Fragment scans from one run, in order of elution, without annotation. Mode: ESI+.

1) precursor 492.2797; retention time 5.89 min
85.035 9
123.049 12
132.107 7
149.103 12
158.123 7
169.140 10
174.097 33
184.079 8
243.154 16
287.182 25
289.158 30
315.175 9
333.185 100
333.244 17
334.188 24
367.221 15
465.254 7
489.322 8

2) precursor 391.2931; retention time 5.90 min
107.092 12
133.107 12
145.107 60
147.122 18
149.138 24
159.122 18
161.138 11
199.153 24
201.168 20
213.168 19
215.184 20
227.184 13
309.262 100
310.265 24
319.247 11
337.256 25
355.267 56
356.270 14

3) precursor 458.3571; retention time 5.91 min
85.035 41
95.092 5
109.108 5
121.107 10
135.123 8
144.108 10
149.102 10
161.137 5
189.131 6
233.230 5
251.242 7
297.252 6
315.258 22
316.262 6
353.272 16
381.266 6
414.275 17
458.350 100

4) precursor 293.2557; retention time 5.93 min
67.062 38
79.061 23
81.077 91
91.061 23
93.077 28
95.091 100
105.076 16
107.092 35
109.107 58
117.076 15
119.092 24
121.106 23
123.123 14
131.092 20
135.123 32
149.138 16
163.152 15
173.137 16

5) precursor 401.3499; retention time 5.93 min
107.091 25
109.107 30
119.091 29
121.107 40
133.106 40
135.122 52
145.106 27
147.122 63
149.139 34
159.122 26
161.137 63
163.154 28
175.153 27
189.169 29
201.168 39
215.184 58
365.324 39
383.334 100

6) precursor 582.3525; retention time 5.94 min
128.054 3
146.065 100
147.069 11
174.060 57
175.063 6
192.071 71
193.073 8
337.256 4
355.267 7
356.270 3

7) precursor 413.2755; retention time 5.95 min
95.091 16
107.091 14
135.121 17
145.106 18
147.121 14
159.124 23
161.138 20
221.133 33
252.191 15
335.194 26
353.204 23
367.221 18
378.342 22
395.298 17
395.369 15
397.315 15
411.253 85
413.270 100

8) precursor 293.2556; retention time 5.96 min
67.061 34
79.061 24
81.076 91
93.077 19
95.092 100
105.076 12
107.092 27
109.107 50
119.090 11
121.106 22
123.123 17
131.090 20
135.122 19
137.138 11
145.107 14
147.122 11
149.136 17
159.120 11

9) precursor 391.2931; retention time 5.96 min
133.107 30
145.106 82
147.122 100
149.138 31
159.123 33
161.138 31
199.154 37
201.170 20
213.169 40
215.185 32
307.246 27
309.261 79
325.257 85
326.259 20
327.270 22
337.256 24
353.251 27
355.266 61

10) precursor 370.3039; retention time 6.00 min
85.035 100
95.093 11
109.107 9
119.091 9
121.107 15
133.105 11
135.121 7
144.107 18
145.104 8
147.123 13
159.121 10
173.140 8
183.125 10
199.156 11
209.193 10
213.169 11
355.268 24
370.299 52

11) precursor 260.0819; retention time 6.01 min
115.060 9
130.035 7
158.065 11
159.032 43
166.071 9
167.078 18
169.057 12
183.074 20
184.082 9
185.035 6
194.064 23
195.073 42
196.077 7
200.058 27
201.057 6
202.037 18
228.052 100
229.055 14

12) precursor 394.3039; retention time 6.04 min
85.035 100
91.061 9
93.077 22
95.092 16
105.076 12
107.092 13
109.107 10
119.091 11
121.107 11
131.092 8
144.108 23
145.105 9
149.101 10
157.056 9
159.122 8
191.185 9
392.282 12
394.299 70

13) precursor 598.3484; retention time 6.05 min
146.065 5
147.123 3
162.060 100
163.064 10
190.055 56
191.057 5
208.065 92
209.068 14
245.159 5
337.257 4
355.267 65
356.271 17

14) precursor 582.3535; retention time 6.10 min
146.065 100
147.069 13
162.059 16
174.060 59
175.063 5
190.054 8
192.070 65
193.074 6
208.065 9
337.253 4
355.267 9

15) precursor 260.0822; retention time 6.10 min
158.065 4
159.074 4
175.050 6
200.074 6
203.045 22
204.050 3
212.074 6
216.052 17
228.052 4
230.032 9
245.055 100
246.057 10
260.078 11

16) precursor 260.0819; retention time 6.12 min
158.066 4
159.073 4
175.050 5
184.079 3
200.072 5
202.037 3
203.045 23
212.076 6
216.052 17
217.058 4
228.054 5
230.032 11
245.055 100
246.057 9
247.052 5

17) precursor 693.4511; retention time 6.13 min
131.076 9
621.419 100
622.422 35
623.426 6
691.444 5

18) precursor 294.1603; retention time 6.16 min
67.061 6
81.077 17
93.078 6
95.092 22
105.077 5
106.071 100
107.075 10
107.091 10
109.107 5
118.072 6
121.107 5
130.072 5
131.089 6
133.107 12
145.109 5
149.138 5
151.119 4
260.168 15

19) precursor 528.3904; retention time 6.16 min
109.107 3
116.076 3
121.107 3
142.032 100
149.136 4
161.137 3
184.080 30
185.082 6
269.169 16
270.169 7
285.262 3
297.167 5
411.197 4
429.206 5
525.317 3

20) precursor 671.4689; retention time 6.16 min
103.081 17
117.097 11
126.060 4
131.076 100
132.081 9
175.138 7
189.116 4
204.093 5
277.221 4
335.219 5
357.280 6
360.263 4
361.240 3
362.276 3
363.252 5
390.235 5
669.420 4
669.482 4

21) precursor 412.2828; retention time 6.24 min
95.091 11
107.092 12
133.106 14
135.122 24
147.122 24
149.140 16
161.139 16
163.153 14
195.144 12
215.184 12
235.171 12
243.214 17
244.218 12
247.174 11
275.200 11
355.266 17
357.282 100
358.286 26

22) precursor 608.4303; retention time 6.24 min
132.109 5
161.136 6
215.183 5
221.160 6
261.190 5
357.282 100
358.285 25
411.269 5
429.234 9
431.247 11
447.245 28
448.248 9
449.259 38
450.262 9
465.253 8
467.272 18
605.408 5
606.341 5

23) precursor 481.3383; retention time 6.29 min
109.109 1
135.124 2
147.121 1
149.103 5
184.078 10
189.133 1
191.112 2
306.284 30
307.287 10
308.290 2
313.220 2
341.212 1
397.273 9
398.275 3
432.254 1
437.275 1
463.319 2
481.332 100

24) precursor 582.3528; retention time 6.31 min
146.065 100
147.069 10
174.060 61
175.063 7
192.071 88
193.074 11
245.158 5
337.256 3
355.266 66
356.270 18

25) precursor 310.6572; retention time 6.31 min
131.092 6
133.105 8
145.107 12
147.122 9
159.122 7
186.028 11
202.021 16
204.038 18
220.031 24
222.049 15
230.018 11
238.043 38
240.060 28
248.028 49
266.038 100
267.042 9
284.050 9
293.214 8

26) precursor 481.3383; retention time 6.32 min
109.106 2
125.005 2
135.122 2
149.102 7
150.107 1
151.081 1
175.116 1
184.079 8
189.132 4
191.110 1
306.284 17
307.287 8
313.217 1
397.277 7
398.277 2
463.318 2
479.287 3
481.332 100

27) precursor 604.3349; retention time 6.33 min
146.066 5
174.060 4
192.071 8
214.053 100
215.055 12
355.267 9
356.272 3
413.269 37
414.273 13
431.280 4
604.327 100

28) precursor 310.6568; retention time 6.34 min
105.075 8
119.090 8
145.107 9
159.122 8
184.013 8
186.026 10
199.153 10
202.022 15
204.037 13
220.033 27
222.049 18
230.016 18
238.044 31
240.059 30
248.028 46
266.038 100
267.040 11
284.048 14

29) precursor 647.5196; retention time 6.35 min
95.092 11
109.107 12
121.106 5
123.122 8
135.122 5
137.139 7
147.123 4
261.225 24
262.232 5
279.236 100
280.240 21
297.246 27
298.250 8
315.255 4
333.206 6
335.225 10
337.238 8
355.266 6

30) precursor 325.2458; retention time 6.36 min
69.077 7
93.076 6
97.070 5
107.090 5
121.107 9
139.116 8
153.097 27
155.112 18
195.142 33
196.148 9
197.158 8
209.159 12
223.175 10
251.238 9
279.237 100
280.239 13
307.231 42
308.235 12

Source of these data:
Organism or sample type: Mus musculus
Instrument: impact
Health: Chagas disease (infected)
Latitude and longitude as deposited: 32.84 N, 117.26 W
Extract: 50% methanol
Material: feces
Time: day 49 post-infection
Treatment: Trypanosoma cruzi infection (CL+Luc)
Method: LC-MS C18 positive ESI, maXis Impact
Infection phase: post
Accession: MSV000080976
